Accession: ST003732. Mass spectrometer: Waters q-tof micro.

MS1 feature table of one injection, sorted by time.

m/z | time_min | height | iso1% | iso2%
479.445 | 7.80 | 2.1e3 | - | -
721.590 | 7.80 | 7.9e3 | 59 | -
757.669 | 7.80 | 3.3e3 | - | -
841.675 | 7.80 | 3.0e3 | - | -
161.133 | 7.80 | 1.4e3 | - | -
453.429 | 7.80 | 2.4e3 | 30 | -
979.766 | 7.81 | 1.9e3 | 92 | -
737.563 | 7.81 | 3.8e3 | 53 | 21
783.722 | 7.81 | 2.5e3 | 45 | -
879.731 | 7.81 | 2.5e3 | - | -
708.518 | 7.81 | 1.4e3 | - | -
673.589 | 7.81 | 1.4e3 | - | -
865.726 | 7.82 | 4.0e3 | 56 | 37
731.649 | 7.82 | 2.7e3 | 43 | -
860.771 | 7.82 | 1.1e4 | 78 | 46
711.548 | 7.82 | 6.6e3 | 48 | 15
902.802 | 7.82 | 2.5e3 | - | -
927.834 | 7.82 | 2.5e3 | - | -
790.558 | 7.82 | 1.8e3 | - | -
722.510 | 7.82 | 1.4e3 | - | -
1036.868 | 7.83 | 8.2e3 | 60 | -
970.743 | 7.83 | 1.5e3 | - | -
839.710 | 7.83 | 5.9e3 | 59 | -
953.774 | 7.83 | 3.1e3 | - | -
866.730 | 7.83 | 2.4e3 | - | -
855.684 | 7.84 | 3.5e3 | 62 | 33
1038.873 | 7.84 | 2.1e3 | 35 | -
910.796 | 7.84 | 1.4e3 | - | -
808.739 | 7.84 | 1.1e4 | 59 | 21
1060.868 | 7.84 | 2.7e3 | 67 | -
981.788 | 7.84 | 1.7e3 | - | -
979.858 | 7.84 | 1.6e3 | - | -
955.774 | 7.85 | 9.3e3 | - | -
813.696 | 7.85 | 4.8e3 | 52 | 17
829.669 | 7.85 | 3.2e3 | 52 | 31
916.802 | 7.85 | 2.0e3 | - | -
902.819 | 7.85 | 1.9e3 | - | -
850.764 | 7.85 | 1.4e3 | - | -
936.812 | 7.85 | 1.4e3 | - | -
971.745 | 7.85 | 7.7e3 | 81 | -
991.845 | 7.85 | 4.5e3 | 83 | 28
326.378 | 7.85 | 1.7e3 | - | -
782.722 | 7.86 | 6.1e3 | 62 | -
956.779 | 7.86 | 6.0e3 | - | -
1062.880 | 7.86 | 2.1e3 | 85 | 33
886.785 | 7.86 | 6.4e3 | - | -
852.712 | 7.86 | 2.5e3 | - | -
879.741 | 7.86 | 2.1e3 | - | -
907.722 | 7.86 | 1.9e3 | - | -
787.686 | 7.86 | 1.7e3 | - | -
742.652 | 7.86 | 4.7e3 | 57 | -
880.764 | 7.86 | 2.9e3 | - | -
1032.834 | 7.86 | 2.9e3 | 64 | 40
787.676 | 7.86 | 2.2e3 | 73 | -
763.582 | 7.86 | 1.8e3 | - | -
885.732 | 7.86 | 1.7e3 | - | -
803.651 | 7.86 | 1.5e3 | 55 | -
988.844 | 7.86 | 1.4e3 | - | -
742.645 | 7.87 | 4.1e3 | 65 | -
881.701 | 7.87 | 3.3e3 | 59 | -
1007.820 | 7.87 | 2.9e3 | 34 | -
880.779 | 7.87 | 2.7e3 | - | -
952.826 | 7.87 | 1.2e4 | 47 | -
957.779 | 7.87 | 2.5e3 | - | -
849.764 | 7.87 | 2.1e3 | - | -
840.711 | 7.87 | 1.8e3 | - | -
1006.816 | 7.88 | 3.5e3 | - | -
721.508 | 7.88 | 3.4e3 | - | -
962.818 | 7.88 | 1.8e3 | - | -
841.669 | 7.88 | 1.8e3 | - | -
796.730 | 7.88 | 1.7e3 | - | -
974.749 | 7.89 | 1.4e3 | - | -
928.817 | 7.89 | 2.9e3 | - | -
997.763 | 7.89 | 2.5e3 | 68 | -
907.791 | 7.89 | 1.8e3 | - | -
1000.845 | 7.89 | 1.8e3 | - | -
1017.864 | 7.89 | 1.5e3 | - | -
954.835 | 7.90 | 3.2e3 | - | -
907.715 | 7.90 | 2.1e3 | - | -
829.675 | 7.90 | 1.8e3 | - | -
721.524 | 7.90 | 1.7e3 | - | -
917.749 | 7.90 | 1.6e3 | - | -
973.753 | 7.90 | 2.0e3 | - | -
865.731 | 7.91 | 2.3e3 | - | -
936.800 | 7.91 | 2.2e3 | 70 | -
716.634 | 7.91 | 3.5e3 | 55 | -
891.737 | 7.91 | 2.2e3 | 78 | -
960.825 | 7.91 | 2.2e3 | - | -
979.849 | 7.91 | 2.1e3 | - | -
721.496 | 7.91 | 2.1e3 | 67 | -
807.769 | 7.91 | 1.9e3 | - | -
721.586 | 7.91 | 1.7e3 | - | -
981.789 | 7.91 | 3.0e3 | - | -
738.565 | 7.91 | 1.5e3 | - | -
604.539 | 7.91 | 1.5e3 | - | -
913.799 | 7.92 | 7.6e3 | - | -
780.747 | 7.92 | 1.9e3 | 55 | -
737.568 | 7.92 | 1.9e3 | - | -
708.510 | 7.92 | 1.8e3 | - | -
974.829 | 7.92 | 1.4e3 | 42 | -
877.726 | 7.92 | 1.0e4 | 58 | -
893.703 | 7.92 | 8.0e3 | 56 | -
958.821 | 7.92 | 7.7e3 | 52 | -
806.761 | 7.92 | 3.1e3 | - | -
888.784 | 7.92 | 1.8e3 | - | -
1002.850 | 7.92 | 3.5e3 | - | -
288.923 | 7.92 | 1.4e3 | - | -
1051.907 | 7.93 | 1.9e3 | - | -
982.791 | 7.93 | 1.7e3 | - | -
882.747 | 7.94 | 2.2e3 | - | -
785.716 | 7.94 | 1.4e3 | - | -
1007.803 | 7.94 | 1.4e3 | - | -
865.748 | 7.94 | 1.4e3 | - | -
1052.910 | 7.95 | 1.6e3 | 57 | -
931.846 | 7.95 | 1.4e3 | - | -
646.559 | 7.95 | 2.0e3 | 20 | -
932.804 | 7.95 | 2.0e3 | - | -
790.558 | 7.95 | 1.5e3 | 56 | -
942.825 | 7.96 | 3.3e3 | 43 | -
641.604 | 7.96 | 2.4e3 | 37 | -
149.132 | 7.96 | 1.5e3 | - | -
912.801 | 7.96 | 7.0e3 | - | -
645.558 | 7.96 | 3.6e3 | - | -
575.505 | 7.96 | 2.8e3 | - | -
697.592 | 7.96 | 2.4e3 | - | -
883.809 | 7.96 | 1.6e3 | - | -
884.800 | 7.96 | 1.6e3 | - | -
908.808 | 7.96 | 1.4e3 | - | -
665.464 | 7.96 | 1.4e3 | - | -
930.834 | 7.97 | 1.9e3 | - | -
175.148 | 7.97 | 1.5e3 | - | -
550.492 | 7.97 | 1.4e3 | - | -
904.826 | 7.97 | 4.8e3 | - | -
640.605 | 7.97 | 4.8e3 | - | -
882.781 | 7.98 | 4.5e3 | 44 | 14
161.133 | 7.98 | 2.8e3 | - | -
243.212 | 7.98 | 1.6e3 | - | -
871.705 | 7.98 | 5.9e3 | - | -
1025.884 | 7.98 | 1.7e3 | - | -
135.117 | 7.98 | 1.4e3 | - | -
668.623 | 7.98 | 1.4e3 | - | -
577.520 | 7.98 | 4.2e3 | - | -
930.753 | 7.98 | 1.9e3 | - | -
147.117 | 7.98 | 1.6e3 | - | -
549.488 | 7.99 | 3.7e3 | - | -
575.497 | 7.99 | 1.9e3 | - | -
864.785 | 7.99 | 1.2e4 | 41 | -
671.572 | 7.99 | 6.6e3 | 57 | -
551.502 | 7.99 | 2.8e3 | 41 | -
523.467 | 7.99 | 1.7e3 | - | -
888.788 | 7.99 | 1.4e3 | - | -
666.618 | 7.99 | 1.1e4 | 45 | -
671.575 | 7.99 | 7.9e3 | 48 | -
882.763 | 7.99 | 3.7e3 | - | -
964.832 | 7.99 | 2.3e3 | - | -
1003.852 | 8.00 | 2.9e3 | - | -
523.473 | 8.00 | 1.9e3 | - | -
1024.865 | 8.00 | 1.6e3 | - | -
839.770 | 8.00 | 1.5e3 | - | -
161.132 | 8.00 | 1.5e3 | - | -
909.818 | 8.00 | 1.5e3 | 56 | -
837.765 | 8.00 | 7.3e3 | - | -
817.669 | 8.00 | 5.6e3 | 63 | 24
938.816 | 8.00 | 4.5e3 | - | -
968.839 | 8.00 | 2.6e3 | - | -
799.740 | 8.00 | 1.9e3 | - | -
326.379 | 8.00 | 1.4e3 | - | -
998.851 | 8.01 | 2.5e3 | 51 | 21
872.699 | 8.01 | 1.6e3 | - | -
943.799 | 8.02 | 2.3e3 | - | -
981.788 | 8.02 | 2.3e3 | 61 | -
577.517 | 8.02 | 2.1e3 | - | -
997.760 | 8.02 | 1.4e3 | - | -
976.833 | 8.02 | 8.2e3 | 84 | -
697.590 | 8.02 | 7.1e3 | 54 | -
918.761 | 8.02 | 1.4e3 | - | -
991.848 | 8.03 | 3.0e3 | - | -
713.563 | 8.03 | 2.3e3 | - | -
933.822 | 8.03 | 1.6e3 | - | -
921.730 | 8.04 | 1.2e4 | 68 | 28
941.830 | 8.04 | 1.0e4 | 73 | 24
955.773 | 8.04 | 6.7e3 | 76 | -
969.848 | 8.04 | 1.4e3 | - | -
996.871 | 8.04 | 1.7e3 | - | -
708.507 | 8.04 | 1.5e3 | 48 | -
984.832 | 8.04 | 1.4e3 | - | -
992.843 | 8.05 | 2.3e3 | - | -
971.854 | 8.05 | 2.2e3 | 37 | 32
867.730 | 8.05 | 2.1e3 | - | -
907.778 | 8.05 | 7.5e3 | - | -
971.744 | 8.05 | 3.4e3 | 83 | -
887.775 | 8.05 | 1.4e3 | - | -
945.732 | 8.05 | 3.4e3 | 55 | -
970.857 | 8.06 | 3.6e3 | - | -
966.831 | 8.06 | 2.4e3 | - | -
929.753 | 8.06 | 4.7e3 | 71 | -
993.857 | 8.06 | 4.8e3 | - | -
739.578 | 8.06 | 4.6e3 | 57 | -
960.828 | 8.06 | 2.6e3 | 67 | -
910.721 | 8.06 | 2.1e3 | - | -
911.746 | 8.06 | 2.0e3 | 69 | -
983.791 | 8.06 | 1.8e3 | - | -
723.606 | 8.07 | 9.2e3 | 53 | 13
982.865 | 8.07 | 1.5e3 | - | -
958.792 | 8.07 | 9.1e3 | - | -
806.753 | 8.08 | 1.8e3 | 76 | -
383.329 | 8.08 | 1.5e3 | - | -
780.744 | 8.08 | 3.7e3 | 60 | -
841.729 | 8.08 | 3.6e3 | - | -
507.476 | 8.08 | 2.2e3 | 41 | -
911.730 | 8.08 | 1.7e3 | - | -
1002.835 | 8.08 | 1.5e3 | - | -
909.730 | 8.08 | 4.6e3 | - | -
994.861 | 8.08 | 3.4e3 | - | -
785.697 | 8.08 | 3.0e3 | 61 | -
956.849 | 8.08 | 2.4e3 | - | -
815.712 | 8.08 | 2.3e3 | 55 | -
577.515 | 8.08 | 1.7e3 | - | -
961.855 | 8.08 | 1.4e3 | - | -
1064.897 | 8.08 | 1.4e3 | 97 | -
934.805 | 8.09 | 2.9e3 | - | -
967.843 | 8.09 | 1.1e4 | 66 | 24
893.757 | 8.09 | 7.9e3 | 61 | -
891.809 | 8.09 | 3.8e3 | - | -
910.733 | 8.09 | 2.4e3 | - | -
950.747 | 8.09 | 1.7e3 | - | -
481.460 | 8.10 | 5.6e3 | 40 | -
865.796 | 8.10 | 2.8e3 | - | -
960.823 | 8.10 | 1.9e3 | - | -
326.375 | 8.10 | 1.4e3 | - | -
795.752 | 8.10 | 1.4e3 | - | -
883.715 | 8.10 | 8.1e3 | 57 | 30
759.683 | 8.10 | 4.5e3 | 49 | 19
930.833 | 8.10 | 4.0e3 | - | -
697.588 | 8.10 | 3.9e3 | - | -
754.727 | 8.10 | 2.9e3 | 61 | -
713.562 | 8.10 | 1.7e3 | 61 | -
807.758 | 8.10 | 1.5e3 | 52 | -
812.763 | 8.10 | 1.4e3 | - | -
1019.870 | 8.10 | 1.3e3 | - | -
934.816 | 8.10 | 3.3e3 | - | -
983.804 | 8.10 | 3.1e3 | 78 | -
935.735 | 8.10 | 1.8e3 | - | -
843.721 | 8.10 | 1.8e3 | - | -
978.847 | 8.11 | 9.4e3 | 74 | -
775.656 | 8.11 | 1.6e3 | 48 | -
914.815 | 8.12 | 8.9e3 | - | -
744.666 | 8.12 | 5.1e3 | 54 | -
999.776 | 8.12 | 2.5e3 | - | -
935.815 | 8.12 | 2.4e3 | - | -
950.832 | 8.12 | 2.2e3 | - | -
936.843 | 8.12 | 2.0e3 | - | -
765.596 | 8.12 | 1.9e3 | - | -
854.735 | 8.12 | 1.8e3 | - | -
1038.883 | 8.13 | 1.1e4 | 72 | 21
841.725 | 8.13 | 1.1e4 | 49 | -
857.699 | 8.13 | 5.9e3 | - | -
959.794 | 8.13 | 3.6e3 | 36 | -
102.128 | 8.13 | 2.9e3 | - | -
949.836 | 8.13 | 2.3e3 | - | -
815.735 | 8.13 | 2.2e3 | - | -
1005.860 | 8.13 | 2.0e3 | - | -
859.703 | 8.13 | 1.6e3 | - | -
749.619 | 8.13 | 2.4e3 | 58 | -
765.587 | 8.13 | 1.6e3 | 46 | -
960.814 | 8.13 | 1.6e3 | - | -
973.761 | 8.13 | 8.5e3 | 68 | 33
980.857 | 8.13 | 4.7e3 | - | -
930.743 | 8.13 | 2.9e3 | - | -
832.681 | 8.13 | 1.4e3 | - | -
810.755 | 8.14 | 1.2e4 | 62 | 19
994.862 | 8.14 | 3.1e3 | 45 | -
831.684 | 8.14 | 2.6e3 | 84 | -
816.714 | 8.14 | 2.5e3 | - | -
924.807 | 8.14 | 1.7e3 | - | -
880.785 | 8.14 | 1.5e3 | - | -
995.861 | 8.14 | 1.4e3 | - | -
956.847 | 8.14 | 2.5e3 | - | -
908.802 | 8.14 | 8.8e3 | 73 | 37
913.762 | 8.14 | 4.8e3 | - | -
1004.863 | 8.14 | 2.7e3 | - | -
935.826 | 8.14 | 1.7e3 | - | -
883.792 | 8.15 | 4.1e3 | - | -
888.734 | 8.15 | 1.9e3 | - | -
887.748 | 8.15 | 4.4e3 | - | -
929.734 | 8.15 | 2.9e3 | 49 | -
975.782 | 8.15 | 1.5e3 | - | -
860.802 | 8.15 | 1.4e3 | - | -
721.506 | 8.15 | 3.4e3 | - | -
961.765 | 8.15 | 1.5e3 | 70 | -
903.721 | 8.16 | 2.7e3 | 64 | -
999.770 | 8.16 | 2.3e3 | 73 | -
945.792 | 8.16 | 2.0e3 | - | -
940.832 | 8.16 | 4.7e3 | - | -
839.747 | 8.16 | 1.9e3 | - | -
1079.936 | 8.17 | 1.6e3 | 89 | -
961.747 | 8.17 | 1.4e3 | - | -
935.746 | 8.17 | 2.6e3 | 75 | -
835.788 | 8.17 | 2.3e3 | - | -
884.795 | 8.17 | 4.3e3 | 52 | -
945.856 | 8.17 | 2.6e3 | - | -
708.510 | 8.17 | 1.5e3 | - | -
834.791 | 8.18 | 4.2e3 | 56 | -
919.776 | 8.18 | 2.6e3 | 68 | -
839.763 | 8.18 | 2.0e3 | - | -
865.811 | 8.18 | 1.4e3 | - | -
945.778 | 8.18 | 1.4e3 | 88 | -
966.841 | 8.18 | 1.9e3 | - | -
961.773 | 8.18 | 1.5e3 | - | -
809.777 | 8.19 | 2.6e3 | - | -
839.737 | 8.19 | 1.6e3 | - | -
960.830 | 8.19 | 2.0e3 | - | -
186.223 | 8.19 | 1.5e3 | - | -
986.845 | 8.19 | 1.5e3 | - | -
936.858 | 8.19 | 1.5e3 | - | -
915.810 | 8.20 | 6.4e3 | - | -
926.743 | 8.20 | 2.9e3 | - | -
970.855 | 8.20 | 2.5e3 | 42 | -
1005.866 | 8.20 | 2.0e3 | - | -
722.510 | 8.20 | 1.7e3 | 39 | -
858.790 | 8.20 | 1.8e3 | - | -
968.864 | 8.20 | 1.4e3 | - | -
916.785 | 8.21 | 1.8e3 | - | -
966.848 | 8.21 | 1.8e3 | - | -
915.767 | 8.21 | 1.6e3 | - | -
1054.933 | 8.21 | 1.6e3 | - | -
1053.912 | 8.21 | 1.4e3 | - | -
969.859 | 8.22 | 4.6e3 | 73 | -
920.834 | 8.22 | 3.2e3 | - | -
931.746 | 8.22 | 1.4e3 | - | -
958.878 | 8.22 | 2.2e3 | 56 | -
916.825 | 8.22 | 2.0e3 | - | -
910.816 | 8.22 | 1.0e4 | 66 | 29
950.752 | 8.22 | 3.9e3 | 44 | -
603.534 | 8.22 | 2.9e3 | - | -
932.858 | 8.23 | 7.0e3 | 49 | -
949.755 | 8.23 | 6.1e3 | 75 | 28
981.857 | 8.23 | 1.5e3 | - | -
938.841 | 8.23 | 1.4e3 | - | -
946.838 | 8.23 | 1.5e3 | - | -
907.870 | 8.23 | 2.1e3 | - | -
959.792 | 8.23 | 1.4e3 | - | -
893.817 | 8.24 | 8.9e3 | 29 | -
907.855 | 8.24 | 2.6e3 | - | -
604.537 | 8.24 | 1.5e3 | - | -
1005.856 | 8.24 | 1.5e3 | - | -
890.762 | 8.24 | 1.5e3 | - | -
920.864 | 8.24 | 1.4e3 | - | -
884.797 | 8.24 | 1.2e4 | 53 | 17
577.519 | 8.24 | 9.0e3 | 38 | 17
880.819 | 8.24 | 9.6e3 | - | -
889.760 | 8.25 | 2.7e3 | - | -
915.827 | 8.25 | 1.5e3 | - | -
957.862 | 8.25 | 2.8e3 | - | -
894.809 | 8.25 | 2.0e3 | - | -
961.832 | 8.25 | 2.2e3 | - | -
847.726 | 8.26 | 1.9e3 | - | -
326.379 | 8.26 | 1.7e3 | - | -
833.784 | 8.26 | 1.4e3 | - | -
551.504 | 8.26 | 1.2e4 | 39 | 8
911.806 | 8.26 | 2.0e3 | - | -
579.534 | 8.27 | 1.4e3 | 48 | -
664.457 | 8.27 | 4.6e3 | - | -
858.774 | 8.27 | 4.1e3 | - | -
911.834 | 8.28 | 1.7e3 | - | -
229.195 | 8.28 | 2.0e3 | - | -
1019.951 | 8.29 | 6.5e3 | 91 | 36
175.148 | 8.29 | 4.5e3 | 20 | -
189.165 | 8.29 | 3.4e3 | - | -
257.226 | 8.29 | 3.2e3 | - | -
219.211 | 8.29 | 2.1e3 | - | -
273.257 | 8.29 | 1.9e3 | - | -
109.101 | 8.29 | 1.6e3 | - | -
862.819 | 8.29 | 1.5e3 | - | -
694.650 | 8.30 | 9.9e3 | 67 | 19
980.864 | 8.30 | 8.8e3 | - | -
161.133 | 8.30 | 8.1e3 | 14 | -
233.226 | 8.30 | 3.1e3 | - | -
287.274 | 8.30 | 2.8e3 | - | -
259.241 | 8.30 | 2.6e3 | - | -
675.597 | 8.30 | 2.4e3 | - | -
215.179 | 8.30 | 2.1e3 | - | -
205.196 | 8.30 | 1.8e3 | - | -
247.242 | 8.30 | 1.6e3 | - | -
95.086 | 8.30 | 1.6e3 | - | -
147.117 | 8.30 | 4.9e3 | 17 | -
135.117 | 8.30 | 4.7e3 | 17 | -
243.211 | 8.30 | 4.6e3 | 25 | -
203.180 | 8.30 | 2.9e3 | - | -
217.195 | 8.30 | 1.5e3 | - | -
149.133 | 8.31 | 3.6e3 | 16 | -
953.838 | 8.31 | 3.4e3 | - | -
845.697 | 8.31 | 1.8e3 | - | -
643.621 | 8.31 | 1.5e3 | - | -
647.572 | 8.31 | 2.8e3 | - | -
339.345 | 8.31 | 1.5e3 | - | -
834.791 | 8.31 | 1.1e4 | - | -
699.605 | 8.31 | 5.3e3 | 48 | -
721.670 | 8.31 | 4.6e3 | - | -
563.560 | 8.31 | 1.8e3 | - | -
